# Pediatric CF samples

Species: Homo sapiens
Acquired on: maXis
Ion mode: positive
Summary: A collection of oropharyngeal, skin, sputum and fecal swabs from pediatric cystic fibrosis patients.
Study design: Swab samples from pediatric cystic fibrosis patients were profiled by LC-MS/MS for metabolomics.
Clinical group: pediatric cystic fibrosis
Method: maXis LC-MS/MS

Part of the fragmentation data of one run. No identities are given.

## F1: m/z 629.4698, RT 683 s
175.1311 = 6; 283.2610 = 100;
284.2594 = 6; 307.2591 = 7;
309.2711 = 4; 317.1661 = 10;
323.2561 = 5; 329.2047 = 5;
343.2213 = 9; 345.2047 = 18;
371.2436 = 5; 389.2443 = 9;
409.2618 = 7; 438.7858 = 5;
447.2896 = 5; 505.3305 = 7;
563.3834 = 7; 621.4220 = 7;
626.5017 = 21; 627.4617 = 8;
627.4982 = 10; 629.4778 = 13

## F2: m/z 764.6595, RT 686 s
90.9778 = 5; 111.1155 = 5;
119.0828 = 4; 133.0860 = 4;
183.1011 = 4; 195.1049 = 5;
213.1136 = 5; 221.1098 = 5;
283.2611 = 100; 284.2689 = 16;
309.2787 = 6; 325.2737 = 6;
435.2625 = 7; 481.3689 = 6;
524.8457 = 4; 599.4592 = 5;
626.4805 = 5; 745.0977 = 4;
761.5612 = 12; 762.5739 = 6;
762.6057 = 8; 764.6506 = 11

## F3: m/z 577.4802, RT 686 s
121.0998 = 6; 165.0892 = 9;
177.1746 = 7; 181.0858 = 6;
183.0991 = 28; 227.1722 = 8;
227.1985 = 100; 228.2021 = 12;
244.9760 = 8; 262.1237 = 9;
265.1372 = 12; 319.2266 = 13;
321.2373 = 18; 337.1026 = 23;
365.1324 = 22; 443.3535 = 7;
444.3522 = 6; 511.4026 = 9;
513.3945 = 7; 575.3813 = 16;
575.4644 = 60; 577.4738 = 70

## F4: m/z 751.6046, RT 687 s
117.0917 = 2; 129.0660 = 2;
165.0912 = 2; 183.2071 = 2;
201.1643 = 2; 209.1180 = 2;
227.2024 = 8; 255.2397 = 2;
309.2777 = 13; 310.2817 = 13;
311.2870 = 3; 335.2213 = 2;
350.1997 = 2; 351.2154 = 2;
353.2273 = 3; 374.2682 = 2;
467.2690 = 2; 571.4575 = 2;
749.5748 = 4; 749.6502 = 5;
749.9816 = 2; 751.6012 = 100

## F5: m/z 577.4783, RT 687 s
133.1063 = 6; 173.1313 = 6;
179.1041 = 6; 181.0809 = 7;
183.1014 = 10; 227.1998 = 100;
228.1991 = 10; 259.1642 = 5;
261.1081 = 14; 262.1074 = 8;
267.1547 = 5; 279.2321 = 7;
319.2208 = 30; 320.2350 = 6;
321.2400 = 8; 337.1000 = 7;
338.1030 = 9; 365.1331 = 8;
366.1481 = 6; 575.4178 = 10;
575.4614 = 34; 577.4769 = 64

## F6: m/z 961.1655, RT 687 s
117.0916 = 28; 118.0949 = 13;
157.1201 = 24; 159.1324 = 25;
175.1354 = 26; 186.1260 = 13;
215.1450 = 23; 233.1737 = 49;
273.1842 = 17; 302.2044 = 19;
390.2696 = 13; 447.3044 = 16;
505.3349 = 14; 563.3934 = 21;
621.4218 = 16; 679.4577 = 25;
956.7362 = 16; 957.6719 = 22;
958.1827 = 71; 958.6894 = 97;
959.1895 = 54; 961.1709 = 100

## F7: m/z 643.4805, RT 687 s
115.0760 = 28; 117.0913 = 70;
157.1213 = 43; 175.1295 = 80;
233.0766 = 25; 233.1773 = 78;
291.2131 = 31; 302.2058 = 25;
325.1940 = 25; 339.1057 = 16;
389.2464 = 30; 447.2847 = 65;
496.3251 = 19; 503.3109 = 15;
505.3336 = 48; 561.3618 = 32;
563.3721 = 46; 619.4020 = 24;
640.5428 = 18; 641.4789 = 28;
641.5300 = 37; 643.4769 = 100

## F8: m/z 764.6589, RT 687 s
107.0853 = 6; 130.1221 = 6;
133.0853 = 10; 183.0959 = 5;
248.1291 = 6; 283.2628 = 100;
307.2617 = 11; 309.2815 = 16;
325.2721 = 10; 326.2776 = 6;
397.3895 = 6; 399.2928 = 6;
416.7554 = 5; 429.2702 = 6;
447.2974 = 11; 451.2668 = 5;
481.3560 = 9; 525.4210 = 5;
625.4716 = 10; 626.4699 = 5;
761.5421 = 9; 762.5764 = 12

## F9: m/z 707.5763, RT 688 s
227.1994 = 32; 228.2029 = 4;
309.2796 = 6; 310.2821 = 6;
311.2898 = 5; 361.2376 = 2;
365.1335 = 36; 366.1374 = 8;
643.4678 = 2; 705.4850 = 1;
705.5297 = 2; 707.5763 = 100

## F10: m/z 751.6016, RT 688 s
95.0826 = 3; 108.0858 = 3;
153.0531 = 3; 227.1986 = 14;
228.2026 = 3; 308.2638 = 3;
309.2775 = 12; 310.2802 = 11;
311.2791 = 4; 312.2946 = 4;
397.3811 = 3; 469.2895 = 3;
469.3191 = 3; 473.3410 = 2;
683.4667 = 2; 747.5880 = 2;
747.6567 = 3; 748.5538 = 6;
748.6263 = 5; 749.5433 = 4;
749.5865 = 6; 751.6015 = 100

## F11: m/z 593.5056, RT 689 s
81.0833 = 2; 110.1043 = 3;
167.1166 = 2; 193.0903 = 2;
207.1363 = 2; 213.1281 = 2;
213.1579 = 2; 253.1820 = 3;
261.1092 = 2; 261.2231 = 2;
283.0826 = 2; 283.2480 = 4;
284.2611 = 3; 285.2667 = 2;
311.2006 = 5; 327.1863 = 2;
343.2368 = 3; 413.0269 = 2;
590.4216 = 2; 590.4662 = 3;
591.4816 = 10; 593.5091 = 100

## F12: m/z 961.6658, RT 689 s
115.0761 = 17; 175.1303 = 23;
186.1229 = 28; 206.1405 = 17;
215.1449 = 20; 233.1754 = 22;
244.1663 = 20; 302.2067 = 20;
331.2286 = 23; 447.2922 = 15;
505.3317 = 21; 563.3710 = 23;
680.4680 = 20; 737.5070 = 20;
957.6949 = 22; 958.1888 = 64;
958.6867 = 74; 959.1854 = 75;
959.6607 = 55; 959.7063 = 37;
960.1516 = 36; 961.6683 = 100

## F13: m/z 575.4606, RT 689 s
95.0852 = 6; 109.0965 = 7;
147.1134 = 9; 158.9738 = 5;
195.1841 = 4; 227.1084 = 4;
227.1996 = 100; 228.2119 = 5;
244.2206 = 4; 257.2247 = 5;
261.1058 = 13; 272.2013 = 5;
289.1751 = 9; 291.1953 = 5;
311.2957 = 9; 319.2278 = 22;
337.1021 = 22; 365.1318 = 11;
573.1799 = 4; 573.4520 = 13;
575.4654 = 22

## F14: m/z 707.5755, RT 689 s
133.0856 = 2; 227.1988 = 13;
283.2588 = 2; 309.2768 = 5;
310.2809 = 5; 311.2913 = 9;
337.1058 = 2; 365.1350 = 38;
366.1356 = 11; 704.5111 = 3;
707.5776 = 100

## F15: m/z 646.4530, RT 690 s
115.0740 = 40; 117.0908 = 60;
157.1214 = 33; 175.1342 = 73;
186.1226 = 57; 215.1446 = 37;
233.1732 = 83; 291.2156 = 30;
331.2079 = 41; 337.1028 = 47;
371.2466 = 41; 380.2440 = 39;
389.2473 = 68; 447.2891 = 62;
505.3317 = 100; 563.3744 = 81;
564.3781 = 30; 619.4072 = 30;
621.4122 = 70; 643.4866 = 60;
644.4593 = 31; 644.4985 = 33

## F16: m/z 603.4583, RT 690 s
121.0982 = 5; 283.2587 = 5;
317.1755 = 7; 319.1866 = 100;
320.1866 = 12; 321.1925 = 7;
347.2240 = 7; 365.1337 = 22;
395.3758 = 4; 601.4847 = 17;
603.4598 = 35

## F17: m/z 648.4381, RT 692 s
117.0903 = 7; 175.1321 = 9;
186.1226 = 9; 233.1732 = 9;
331.2078 = 5; 337.1021 = 100;
338.1064 = 10; 387.2357 = 4;
389.2491 = 13; 409.2653 = 4;
438.2824 = 5; 447.2898 = 16;
496.3291 = 5; 505.3336 = 13;
563.3718 = 7; 621.4117 = 6;
648.4396 = 24

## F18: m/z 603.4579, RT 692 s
261.1079 = 8; 305.1682 = 4;
317.1715 = 13; 318.1738 = 6;
319.1866 = 100; 320.1898 = 11;
347.2214 = 4; 365.1420 = 8;
601.4749 = 5; 603.4536 = 26

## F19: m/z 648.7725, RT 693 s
157.1215 = 6; 175.1318 = 7;
186.1242 = 7; 233.1748 = 4;
337.1031 = 100; 338.1055 = 12;
389.2461 = 7; 409.2633 = 8;
438.2845 = 6; 447.2941 = 10;
467.3073 = 5; 505.3358 = 9;
563.3748 = 10; 621.4089 = 7;
648.7724 = 22

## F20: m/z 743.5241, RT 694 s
99.0813 = 26; 117.0891 = 56;
157.1233 = 58; 175.1300 = 58;
215.1637 = 26; 233.1794 = 75;
309.2760 = 100; 389.2461 = 48;
409.2650 = 37; 447.2951 = 33;
467.3063 = 28; 496.3305 = 29;
505.3281 = 27; 541.3917 = 26;
563.3702 = 54; 621.4167 = 29;
676.5781 = 49; 677.5789 = 33;
679.4619 = 30; 737.5009 = 27;
738.5083 = 30; 741.5659 = 39

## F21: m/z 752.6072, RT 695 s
117.0902 = 19; 150.0648 = 13;
151.1073 = 19; 163.0753 = 14;
166.1259 = 14; 227.1985 = 25;
268.2670 = 13; 301.1766 = 18;
309.2762 = 17; 317.1672 = 25;
379.1850 = 14; 411.3584 = 15;
437.3023 = 15; 468.2729 = 16;
469.2916 = 19; 505.3335 = 14;
533.3615 = 16; 562.3845 = 17;
749.5447 = 20; 750.4774 = 23;
750.5821 = 21; 752.6051 = 100

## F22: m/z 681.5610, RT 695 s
283.2620 = 5; 284.2622 = 6;
337.1043 = 26; 338.1076 = 4;
365.1342 = 63; 366.1400 = 18;
367.1396 = 4; 401.2297 = 4;
679.5475 = 6; 681.5609 = 100

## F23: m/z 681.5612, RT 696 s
283.2632 = 4; 284.2645 = 6;
337.1017 = 30; 338.1063 = 9;
365.1340 = 67; 366.1381 = 16;
367.1420 = 3; 679.5486 = 4;
681.5626 = 100

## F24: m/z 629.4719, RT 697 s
283.2609 = 100; 284.2668 = 8;
317.1706 = 30; 318.1721 = 5;
345.1988 = 6; 347.2151 = 5;
626.4978 = 15; 627.5070 = 7;
629.4805 = 8

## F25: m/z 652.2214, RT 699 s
337.1039 = 100; 338.1087 = 19;
648.4416 = 8; 648.7716 = 11;
649.1093 = 7

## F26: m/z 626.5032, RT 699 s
149.0942 = 5; 153.0892 = 9;
153.1284 = 7; 155.1124 = 4;
167.1074 = 8; 183.1012 = 30;
195.1008 = 9; 213.1112 = 8;
243.1370 = 5; 277.1820 = 26;
295.1870 = 9; 296.1932 = 5;
315.1519 = 5; 317.1718 = 100;
318.1759 = 6; 339.1907 = 5;
343.2111 = 5; 345.2113 = 9;
365.1447 = 5; 623.4875 = 5;
624.4976 = 6; 626.5022 = 46

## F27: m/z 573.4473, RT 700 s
109.1005 = 4; 161.1326 = 4;
219.1452 = 4; 227.2009 = 100;
261.1128 = 7; 261.1469 = 46;
262.1120 = 6; 262.1435 = 4;
262.2280 = 4; 283.2642 = 15;
284.2655 = 4; 289.1680 = 6;
291.1577 = 5; 291.1923 = 5;
337.1030 = 19; 365.1328 = 6;
571.4501 = 7; 573.4555 = 9

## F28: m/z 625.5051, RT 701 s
135.0798 = 4; 153.0908 = 6;
165.0883 = 3; 167.1057 = 7;
177.0874 = 3; 183.0999 = 9;
184.1032 = 4; 195.1025 = 12;
209.1140 = 5; 211.0937 = 4;
213.1109 = 4; 229.2074 = 3;
277.1809 = 4; 283.1667 = 6;
295.1859 = 3; 317.1732 = 30;
325.2033 = 4; 345.2055 = 4;
365.1331 = 4; 623.4832 = 5;
623.5029 = 6; 625.4990 = 100

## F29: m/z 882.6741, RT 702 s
133.0810 = 11; 166.1158 = 11;
226.9489 = 22; 233.1828 = 10;
309.2734 = 10; 311.2920 = 9;
337.1012 = 11; 338.3248 = 9;
397.3110 = 9; 407.2214 = 12;
438.2753 = 9; 438.3115 = 11;
543.4300 = 9; 567.4386 = 21;
568.4382 = 12; 569.4462 = 15;
612.9404 = 10; 821.6409 = 12;
879.6760 = 36; 880.6591 = 33;
880.7209 = 20; 882.6662 = 100

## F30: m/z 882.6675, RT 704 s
127.1104 = 9; 175.1249 = 12;
177.1137 = 10; 213.1737 = 9;
262.1860 = 9; 310.2907 = 9;
311.2984 = 12; 319.1865 = 16;
327.2324 = 15; 335.2195 = 10;
337.0975 = 13; 567.4358 = 54;
574.3701 = 10; 596.4102 = 11;
612.4094 = 9; 645.4380 = 10;
716.5179 = 10; 728.9798 = 9;
879.6931 = 18; 880.6314 = 20;
880.6868 = 21; 882.6674 = 100

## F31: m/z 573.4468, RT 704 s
119.0922 = 5; 124.1209 = 8;
162.9994 = 5; 172.1395 = 6;
173.1338 = 6; 179.0624 = 6;
227.2004 = 100; 228.2037 = 5;
233.1104 = 24; 261.1060 = 13;
261.1442 = 49; 263.9541 = 6;
264.1311 = 7; 283.2602 = 9;
291.1930 = 18; 292.1946 = 12;
313.2989 = 6; 315.1890 = 7;
337.0989 = 15; 365.1371 = 16;
507.3353 = 5; 571.4349 = 11

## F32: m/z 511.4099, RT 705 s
100.1108 = 5; 227.1393 = 100;
228.1444 = 26; 511.4099 = 49

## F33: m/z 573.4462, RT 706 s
114.0667 = 6; 190.0234 = 6;
217.1475 = 5; 223.9584 = 7;
227.1987 = 100; 228.2071 = 7;
231.0946 = 5; 233.1140 = 50;
233.2461 = 5; 248.1160 = 5;
261.1097 = 12; 261.1461 = 23;
261.2023 = 8; 287.1554 = 9;
291.1911 = 26; 312.2976 = 5;
337.1078 = 17; 365.1303 = 15;
444.3348 = 5; 485.3839 = 7;
556.4648 = 6; 573.4453 = 37

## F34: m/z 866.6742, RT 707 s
97.1026 = 8; 161.1342 = 8;
205.2252 = 9; 233.1730 = 12;
255.2306 = 32; 256.2364 = 12;
265.2118 = 8; 271.2626 = 7;
359.2538 = 9; 411.3587 = 9;
483.2973 = 9; 511.3983 = 8;
579.4009 = 15; 582.4202 = 17;
583.4608 = 8; 584.4450 = 7;
737.4654 = 7; 797.6054 = 13;
863.6112 = 12; 863.6706 = 25;
864.6701 = 21; 866.6782 = 100

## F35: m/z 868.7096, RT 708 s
123.1120 = 11; 131.0821 = 9;
133.0865 = 11; 138.0980 = 9;
149.1426 = 10; 153.1268 = 11;
175.1321 = 10; 237.0827 = 9;
255.2325 = 100; 256.2394 = 19;
257.2369 = 13; 315.2928 = 9;
349.1528 = 10; 350.2013 = 9;
557.4612 = 11; 583.4159 = 11;
648.7896 = 10; 700.4974 = 10;
864.6901 = 14; 865.5666 = 10;
865.6804 = 53; 866.6799 = 48

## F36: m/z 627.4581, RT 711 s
109.0643 = 7; 133.1019 = 11;
149.0982 = 8; 150.0763 = 7;
159.0787 = 7; 183.1398 = 7;
261.1813 = 8; 283.2566 = 10;
305.2057 = 9; 315.1586 = 7;
317.1684 = 16; 319.1902 = 20;
325.1984 = 14; 327.2019 = 6;
345.2010 = 7; 371.2707 = 7;
443.3474 = 7; 471.3782 = 100;
471.4388 = 14; 472.3807 = 16;
624.5218 = 8; 625.4956 = 58

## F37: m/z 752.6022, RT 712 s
117.0911 = 37; 121.1016 = 27;
125.0969 = 15; 153.1296 = 17;
161.1289 = 17; 221.1387 = 16;
262.2502 = 16; 310.2820 = 16;
316.2960 = 19; 338.2932 = 16;
381.2962 = 15; 397.3852 = 16;
437.3022 = 19; 467.2699 = 46;
470.2941 = 15; 471.3804 = 15;
670.4526 = 18; 749.5573 = 30;
749.6026 = 42; 750.5905 = 25;
750.6404 = 21; 752.5965 = 100

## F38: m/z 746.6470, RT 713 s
117.0917 = 8; 167.1098 = 7;
171.1162 = 7; 193.0845 = 11;
204.1443 = 7; 227.2360 = 7;
309.2757 = 100; 310.2805 = 36;
337.1023 = 37; 431.2571 = 11;
438.2840 = 8; 467.7762 = 7;
496.3541 = 8; 525.3521 = 8;
554.8637 = 10; 563.3788 = 13;
615.4816 = 7; 676.5848 = 9;
737.4875 = 11; 743.5593 = 16;
744.5356 = 12; 744.8377 = 11

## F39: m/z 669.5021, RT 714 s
151.1082 = 10; 195.1006 = 9;
263.1310 = 15; 281.1438 = 8;
325.1878 = 17; 343.2160 = 8;
351.7185 = 10; 365.1312 = 35;
366.1451 = 9; 385.2332 = 100;
386.2362 = 25; 387.2495 = 9;
447.2913 = 9; 505.3388 = 8;
666.5791 = 19; 666.7821 = 13;
667.1082 = 20; 667.4524 = 57;
667.5263 = 10; 667.5603 = 12;
667.7865 = 56; 669.4999 = 30

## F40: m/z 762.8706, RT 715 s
99.0801 = 49; 117.0916 = 57;
133.0856 = 46; 157.1216 = 100;
197.1127 = 42; 227.1733 = 40;
233.1752 = 80; 273.1812 = 56;
291.2183 = 58; 309.2782 = 86;
429.2755 = 52; 445.2365 = 46;
445.2977 = 56; 447.2974 = 75;
532.4034 = 46; 563.3776 = 77;
619.4039 = 66; 641.9317 = 42;
737.4998 = 88; 759.5878 = 73;
760.5565 = 46; 760.6696 = 97

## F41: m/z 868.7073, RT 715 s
178.1317 = 6; 207.0953 = 7;
227.2353 = 8; 255.2313 = 100;
256.2449 = 6; 257.1655 = 8;
257.2387 = 7; 297.2846 = 11;
298.2680 = 6; 332.1999 = 6;
381.3410 = 6; 387.2904 = 7;
424.4844 = 6; 443.3462 = 7;
557.4471 = 7; 581.4218 = 7;
582.4095 = 8; 669.5098 = 8;
864.6300 = 8; 865.6609 = 20;
866.6720 = 36; 868.7054 = 42

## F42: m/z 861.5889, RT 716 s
117.0934 = 14; 125.0952 = 11;
129.0886 = 10; 175.1375 = 10;
209.1308 = 10; 315.2708 = 10;
380.2455 = 11; 409.7630 = 10;
438.3028 = 15; 496.8198 = 9;
581.4139 = 10; 605.4839 = 9;
662.6147 = 11; 679.4583 = 9;
722.5746 = 9; 792.5908 = 100;
793.5979 = 51; 794.5974 = 23;
814.5685 = 10; 857.5601 = 11;
859.6237 = 18; 859.7180 = 18

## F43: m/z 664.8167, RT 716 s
115.0759 = 69; 117.0906 = 100;
175.1296 = 70; 176.1357 = 27;
215.1480 = 35; 233.1750 = 88;
273.1864 = 23; 291.2125 = 34;
311.2926 = 25; 313.1949 = 23;
325.2018 = 55; 365.1340 = 32;
389.2485 = 50; 447.2950 = 64;
448.2926 = 30; 503.3163 = 41;
505.3354 = 54; 563.3773 = 38;
621.4175 = 50; 661.4474 = 27;
661.5059 = 22; 662.4901 = 25

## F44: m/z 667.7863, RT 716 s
117.0912 = 33; 157.1207 = 15;
175.1333 = 22; 186.1235 = 18;
215.1447 = 17; 233.1734 = 20;
244.1624 = 17; 325.1972 = 25;
331.2111 = 16; 365.1387 = 40;
389.2492 = 33; 438.2919 = 18;
438.7921 = 17; 447.2900 = 40;
467.3102 = 14; 505.3251 = 21;
563.3718 = 23; 621.4222 = 16;
622.4199 = 16; 664.5519 = 97;
665.5632 = 100; 667.7863 = 92

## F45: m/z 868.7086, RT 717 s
117.0940 = 19; 133.1027 = 7;
161.0559 = 7; 193.1521 = 7;
221.1255 = 7; 226.9579 = 8;
255.2311 = 100; 256.2310 = 11;
269.2466 = 7; 275.2018 = 7;
283.2577 = 9; 299.2798 = 8;
385.2710 = 8; 425.3097 = 7;
555.4438 = 8; 581.4373 = 6;
583.4354 = 11; 864.6700 = 10;
865.6138 = 7; 865.6791 = 39;
866.6832 = 35; 868.7058 = 43

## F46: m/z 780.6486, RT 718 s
87.0441 = 5; 133.0836 = 5;
148.9515 = 5; 183.2091 = 4;
239.1424 = 4; 255.2303 = 100;
256.2323 = 16; 263.1992 = 5;
283.2630 = 16; 284.2628 = 6;
297.2751 = 29; 315.2814 = 7;
359.2159 = 5; 411.2826 = 5;
443.2691 = 5; 461.8011 = 5;
497.3563 = 5; 509.3922 = 5;
511.4154 = 6; 637.5495 = 5;
777.6009 = 11; 778.6110 = 6

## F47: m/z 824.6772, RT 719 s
97.0973 = 5; 117.0912 = 7;
123.0786 = 5; 133.0848 = 9;
175.1399 = 6; 177.1076 = 7;
195.1240 = 8; 255.2327 = 100;
256.2327 = 24; 257.2290 = 7;
283.2614 = 11; 297.2726 = 6;
335.2187 = 7; 339.3275 = 5;
565.4157 = 5; 625.4590 = 6;
708.4304 = 6; 803.2079 = 7;
821.6541 = 6; 822.6280 = 10;
822.7050 = 6; 824.6888 = 26

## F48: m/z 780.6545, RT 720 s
133.0874 = 4; 255.2302 = 100;
256.2331 = 15; 283.2614 = 16;
297.2751 = 13; 777.5842 = 10;
778.5901 = 9; 778.6715 = 9;
780.6544 = 29

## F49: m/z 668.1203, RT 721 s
157.1195 = 36; 175.1324 = 37;
186.1257 = 41; 215.1446 = 29;
233.1734 = 38; 302.2082 = 31;
325.1942 = 38; 331.2103 = 35;
365.1381 = 42; 380.2447 = 38;
389.2514 = 83; 438.2832 = 55;
447.2896 = 75; 467.3086 = 35;
505.3336 = 35; 563.3740 = 32;
564.3725 = 37; 621.4171 = 55;
664.5525 = 92; 665.5624 = 92;
666.5670 = 44; 668.1192 = 100

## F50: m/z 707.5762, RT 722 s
311.2899 = 4; 365.1342 = 100;
366.1377 = 30; 704.6071 = 5;
705.5428 = 5; 707.5740 = 49

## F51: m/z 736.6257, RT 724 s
85.1030 = 10; 100.1153 = 8;
114.0625 = 8; 123.0755 = 8;
151.1111 = 12; 175.1323 = 9;
211.1613 = 8; 233.2404 = 8;
235.1546 = 9; 251.1799 = 9;
255.2331 = 100; 256.2372 = 24;
283.2616 = 50; 284.2669 = 21;
297.2794 = 40; 371.2610 = 9;
421.2322 = 8; 453.2622 = 7;
453.2951 = 16; 667.4787 = 9;
667.7894 = 9; 734.6103 = 12

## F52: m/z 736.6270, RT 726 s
83.0951 = 4; 95.0854 = 5;
105.0688 = 4; 133.0865 = 6;
137.0576 = 5; 244.2148 = 4;
255.2300 = 100; 256.2336 = 24;
257.2377 = 5; 283.2607 = 29;
284.2690 = 6; 297.2752 = 24;
317.2204 = 4; 365.1310 = 9;
397.2918 = 5; 453.2961 = 14;
455.3023 = 4; 480.3414 = 4;
733.6012 = 5; 734.5792 = 7;
734.6243 = 6; 736.6232 = 13

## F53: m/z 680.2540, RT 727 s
243.1007 = 4; 283.2626 = 12;
284.2655 = 6; 337.1039 = 37;
338.1081 = 7; 365.1348 = 100;
366.1386 = 25; 397.2696 = 7

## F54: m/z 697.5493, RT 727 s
137.0919 = 9; 175.1312 = 8;
217.1148 = 10; 253.1892 = 9;
255.2342 = 10; 279.2278 = 9;
283.2551 = 11; 309.2780 = 15;
311.2018 = 10; 361.2343 = 9;
385.1991 = 11; 411.2528 = 9;
413.2642 = 18; 415.2395 = 9;
415.2910 = 18; 439.3147 = 13;
545.3983 = 10; 621.4246 = 8;
631.4753 = 16; 695.4729 = 9;
695.5743 = 45; 697.5549 = 100

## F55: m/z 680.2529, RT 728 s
283.2610 = 11; 284.2634 = 6;
337.1037 = 43; 338.1053 = 13;
365.1338 = 100; 366.1388 = 24;
397.2689 = 5

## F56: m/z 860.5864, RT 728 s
103.0392 = 7; 175.1465 = 7;
191.1405 = 7; 205.1858 = 8;
215.1840 = 8; 233.1671 = 6;
259.1654 = 6; 292.1758 = 7;
328.7416 = 7; 337.1006 = 6;
423.3376 = 7; 545.4426 = 6;
583.3737 = 7; 659.4403 = 6;
681.6199 = 7; 792.5942 = 100;
793.5981 = 30; 794.6006 = 12;
795.5441 = 7; 856.6508 = 9;
857.6172 = 7; 857.6931 = 8

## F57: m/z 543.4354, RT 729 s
105.0320 = 6; 107.0839 = 6;
121.1032 = 7; 145.0972 = 7;
185.1355 = 7; 201.0916 = 6;
241.0046 = 7; 241.2229 = 6;
245.1496 = 5; 259.1651 = 100;
260.1668 = 11; 283.2644 = 22;
284.2652 = 5; 334.1310 = 6;
337.0972 = 12; 338.1124 = 6;
377.1850 = 6; 527.3671 = 5;
540.4728 = 6; 541.4644 = 5;
543.4332 = 10

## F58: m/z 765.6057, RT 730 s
157.1259 = 46; 227.1996 = 36;
307.1881 = 26; 331.2030 = 26;
377.3213 = 24; 389.2543 = 38;
409.2667 = 84; 409.7671 = 33;
438.2805 = 27; 445.2857 = 23;
467.3105 = 58; 467.7999 = 25;
496.8324 = 33; 506.3344 = 28;
525.8475 = 46; 583.9012 = 26;
621.4070 = 70; 632.4677 = 23;
679.4608 = 32; 763.5741 = 68;
763.6221 = 39; 765.5981 = 100

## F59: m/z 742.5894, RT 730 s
109.1093 = 17; 117.0929 = 19;
200.9589 = 18; 203.1422 = 17;
226.1178 = 17; 260.2285 = 18;
283.2582 = 24; 335.3180 = 17;
371.2401 = 18; 397.3828 = 18;
401.2361 = 39; 411.3664 = 18;
417.2297 = 16; 427.2952 = 25;
431.2723 = 22; 487.3761 = 20;
583.4026 = 16; 603.4999 = 21;
738.6184 = 27; 739.6008 = 100;
740.6002 = 66; 742.5925 = 88

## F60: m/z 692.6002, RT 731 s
107.0835 = 8; 109.1011 = 7;
123.0831 = 7; 145.0991 = 7;
175.1350 = 7; 179.1613 = 7;
189.1628 = 7; 255.2298 = 100;
256.2345 = 14; 283.2596 = 47;
284.2612 = 12; 291.2183 = 7;
297.2771 = 18; 309.2748 = 9;
385.2147 = 9; 622.4084 = 9;
667.4485 = 12; 667.7828 = 9;
668.1108 = 13; 668.1442 = 9;
668.4457 = 8; 689.5282 = 12

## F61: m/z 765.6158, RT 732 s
151.1099 = 30; 227.1974 = 39;
233.1773 = 35; 323.2462 = 31;
342.2206 = 31; 380.7432 = 59;
389.2544 = 66; 409.2623 = 73;
438.2888 = 100; 445.2936 = 50;
447.2925 = 63; 467.3067 = 83;
495.3155 = 32; 525.3517 = 47;
554.3666 = 58; 554.8653 = 32;
621.4136 = 40; 680.4443 = 31;
737.5045 = 83; 738.4991 = 51;
763.5656 = 51; 765.6116 = 85

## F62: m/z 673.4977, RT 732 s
133.0828 = 11; 151.1111 = 10;
215.1457 = 11; 263.1264 = 10;
281.1357 = 11; 283.2627 = 48;
301.1796 = 10; 309.2645 = 14;
329.2549 = 10; 365.1275 = 13;
387.2488 = 100; 388.2506 = 9;
389.2272 = 12; 389.2513 = 11;
390.2352 = 9; 417.2557 = 11;
555.4295 = 11; 563.3786 = 17;
602.5345 = 8; 603.5036 = 13;
671.4328 = 10; 671.5171 = 78

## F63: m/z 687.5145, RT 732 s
185.1185 = 12; 255.2299 = 11;
265.2570 = 13; 282.2776 = 20;
283.2653 = 38; 297.2726 = 12;
297.3117 = 12; 300.2836 = 12;
403.2462 = 100; 404.2553 = 18;
431.2978 = 11; 468.3035 = 11;
553.3585 = 13; 666.6251 = 11;
667.1004 = 11; 667.4603 = 15;
667.6457 = 11; 667.7891 = 34;
668.1005 = 12; 685.4911 = 21;
685.5422 = 19; 687.5198 = 68
